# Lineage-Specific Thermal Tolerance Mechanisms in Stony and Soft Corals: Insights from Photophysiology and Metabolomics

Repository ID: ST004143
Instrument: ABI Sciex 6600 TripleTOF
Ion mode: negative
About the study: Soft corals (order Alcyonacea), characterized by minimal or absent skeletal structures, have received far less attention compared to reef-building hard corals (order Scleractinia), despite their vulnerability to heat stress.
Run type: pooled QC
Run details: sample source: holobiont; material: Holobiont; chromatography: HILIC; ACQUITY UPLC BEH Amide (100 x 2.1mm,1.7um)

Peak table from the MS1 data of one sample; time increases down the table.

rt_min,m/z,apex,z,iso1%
8.10,117.929,2.0e6,-,-
8.10,192.911,1.7e6,-,-
8.10,196.904,1.7e6,-,-
8.10,122.036,1.1e6,-,-
8.12,195.906,5.3e6,-,-
8.12,359.015,3.5e6,-,-
8.12,82.030,2.3e6,-,-
8.12,441.018,1.2e6,-,-
8.13,174.993,2.0e6,-,-
8.15,218.006,1.6e6,-,-
8.15,606.991,6.4e5,-,-
8.16,94.981,8.4e5,-,-
8.18,100.004,1.9e6,-,-
8.18,114.020,1.6e6,-,-
8.18,114.934,9.0e5,-,-
8.18,360.017,7.8e5,-,-
8.18,186.008,6.3e5,-,-
8.19,99.020,9.4e6,-,-
8.19,113.036,1.6e6,-,-
8.20,82.041,4.1e6,-,-
8.20,87.020,3.7e6,-,-
8.20,75.009,1.9e6,-,-
8.20,124.052,1.4e6,-,-
8.23,114.020,1.6e6,-,-
8.25,122.036,1.1e6,-,-
8.26,98.025,1.9e6,-,-
8.28,112.015,2.7e6,-,-
8.28,75.009,2.1e6,-,-
8.29,100.004,2.0e6,-,-
8.29,108.020,2.0e6,-,-
8.29,113.036,1.6e6,-,-
8.31,82.041,4.0e6,-,-
8.33,99.020,8.6e6,-,-
8.33,115.051,2.2e6,-,-
8.35,114.020,1.6e6,-,-
8.37,99.020,9.0e6,-,-
8.37,98.025,2.0e6,1,6
8.38,91.030,3.8e6,-,-
8.38,113.036,1.7e6,-,-
8.39,115.051,2.3e6,-,-
8.40,99.020,9.1e6,-,-
8.40,87.020,3.8e6,1,3
8.44,96.970,1.5e6,-,-
8.45,115.051,2.3e6,-,-
8.45,100.004,2.1e6,-,-
8.45,108.020,1.9e6,-,-
8.46,124.052,1.4e6,-,-
8.48,165.019,1.6e6,-,-
8.49,87.020,3.4e6,-,-
8.49,88.015,9.7e5,-,-
8.50,82.030,2.1e6,-,-
8.50,121.030,8.9e5,-,-
8.51,82.041,4.3e6,-,-
8.51,112.015,2.6e6,-,-
8.51,108.020,1.9e6,-,-
8.53,113.036,1.7e6,-,-
8.53,114.020,1.6e6,-,-
8.53,126.971,1.5e6,-,-
8.53,1067.890,6.7e5,2,91
8.54,99.020,9.0e6,-,-
8.56,98.025,2.1e6,1,5
8.57,75.009,2.3e6,-,-
8.57,114.020,1.6e6,-,-
8.57,78.959,1.2e6,-,-
8.57,135.020,1.0e6,1,12
8.58,818.263,4.6e6,2,75
8.58,96.970,1.9e6,-,-
8.58,829.250,9.7e5,1,34
8.59,91.030,3.4e6,-,-
8.59,100.004,2.0e6,-,-
8.59,126.971,1.4e6,-,-
8.60,82.041,4.2e6,-,-
8.60,899.288,1.2e6,2,71
8.60,122.036,8.1e5,-,-
8.64,114.020,1.5e6,-,-
8.66,96.970,2.1e6,-,-
8.66,124.052,1.3e6,-,-
8.66,117.929,1.2e6,1,12
8.66,94.981,1.1e6,-,-
8.68,78.959,1.2e6,-,-
8.70,115.051,2.2e6,-,-
8.71,91.030,2.9e6,-,-
8.72,78.959,1.3e6,-,-
8.76,82.041,4.1e6,-,-
8.76,100.004,2.1e6,-,-
8.76,82.030,1.8e6,-,-
8.76,122.036,8.2e5,-,-
8.78,94.981,9.9e5,-,-
8.81,99.020,8.5e6,-,-
8.81,114.020,1.5e6,-,-
8.82,98.025,2.1e6,-,-
8.82,78.959,1.4e6,-,-
8.84,93.009,1.6e6,-,-
8.87,78.959,1.4e6,-,-
8.88,75.009,2.4e6,-,-
8.88,98.025,2.2e6,1,8
8.89,114.020,1.6e6,-,-
8.89,113.036,1.5e6,-,-
8.91,98.025,2.1e6,-,-
8.92,127.015,1.1e6,-,-
8.95,112.015,2.2e6,-,-
8.96,83.025,1.2e7,-,-
8.96,99.020,8.3e6,-,-
8.96,108.020,1.3e6,-,-
8.96,122.036,6.9e5,-,-
8.97,82.041,4.3e6,-,-
8.99,115.051,2.0e6,-,-
9.00,96.970,1.7e6,-,-
9.05,114.020,1.6e6,-,-
9.06,91.030,2.6e6,-,-
9.06,100.004,2.2e6,1,4
9.06,82.030,1.6e6,-,-
9.08,96.970,1.8e6,-,-
9.08,78.959,1.1e6,-,-
9.09,338.893,1.8e6,-,-
9.10,113.036,1.3e6,-,-
9.12,112.015,2.3e6,-,-
9.12,114.020,1.6e6,-,-
9.12,108.020,1.2e6,-,-
9.15,126.970,1.1e6,-,-
9.16,82.041,4.2e6,-,-
9.16,110.036,3.0e6,-,-
9.16,115.051,2.2e6,-,-
9.16,100.004,2.1e6,-,-
9.16,108.020,1.4e6,-,-
9.16,122.036,7.1e5,-,-
9.19,99.020,8.1e6,-,-
9.19,112.015,2.4e6,-,-
9.19,82.030,1.7e6,-,-
9.19,93.009,1.5e6,-,-
9.20,92.025,1.0e7,-,-
9.20,100.004,2.0e6,-,-
9.20,114.020,1.8e6,-,-
9.21,117.929,8.9e5,-,-
9.22,108.020,1.3e6,-,-
9.25,93.009,1.6e6,-,-
9.26,78.959,9.5e5,-,-
9.28,116.929,7.6e6,-,-
9.28,98.025,1.9e6,-,-
9.30,83.025,1.2e7,-,-
9.30,92.025,1.0e7,-,-
9.30,115.051,2.2e6,-,-
9.31,272.883,3.7e6,-,-
9.31,113.036,1.4e6,-,-
9.32,82.041,4.3e6,-,-
9.32,350.860,6.4e5,-,-
9.33,98.025,2.1e6,-,-
9.34,99.020,8.1e6,-,-
9.34,110.036,3.0e6,-,-
9.36,116.929,8.2e6,-,-
9.38,117.929,1.0e6,-,-
9.39,92.025,9.9e6,-,-
9.40,122.036,7.0e5,-,-
9.41,108.020,1.4e6,-,-
9.42,82.030,1.5e6,-,-
9.42,113.036,1.4e6,-,-
9.43,126.970,1.1e6,-,-
9.47,99.020,7.7e6,-,-
9.47,75.009,2.6e6,-,-
9.47,82.030,1.7e6,-,-
9.48,91.030,2.6e6,-,-
9.49,92.025,9.8e6,-,-
9.49,203.023,3.3e6,-,-
9.49,87.020,3.1e6,-,-
9.49,202.026,2.7e6,-,-
9.49,112.015,2.3e6,-,-
9.49,96.970,1.5e6,-,-
9.50,98.025,2.1e6,-,-
9.50,78.959,9.7e5,-,-
9.51,99.020,8.0e6,-,-
9.51,110.036,3.1e6,-,-
9.52,258.927,7.5e5,-,-
9.53,108.020,1.3e6,-,-
9.54,114.020,1.7e6,-,-
9.56,83.025,1.2e7,-,-
9.56,122.036,6.7e5,-,-
9.57,98.025,2.0e6,-,-
9.58,114.020,1.5e6,-,-
9.59,99.020,8.2e6,-,-
9.59,273.883,7.5e5,-,-
9.60,92.025,9.4e6,-,-
9.60,343.037,1.5e6,-,-
9.60,113.036,1.5e6,-,-
9.61,83.025,1.2e7,-,-
9.61,82.041,4.6e6,-,-
9.61,112.015,2.3e6,-,-
9.61,100.004,2.3e6,-,-
9.61,115.051,2.1e6,-,-
9.61,116.025,1.3e6,-,-
9.62,184.938,9.8e5,-,-
9.64,92.025,9.7e6,-,-
9.64,135.945,2.2e6,-,-
9.65,87.020,3.1e6,-,-
9.65,93.009,1.4e6,-,-
9.65,108.020,1.3e6,-,-
9.68,116.929,6.8e6,-,-
9.70,112.015,2.2e6,-,-
9.70,137.941,8.6e5,-,-
9.71,265.148,7.5e5,1,16
9.75,100.004,2.1e6,-,-
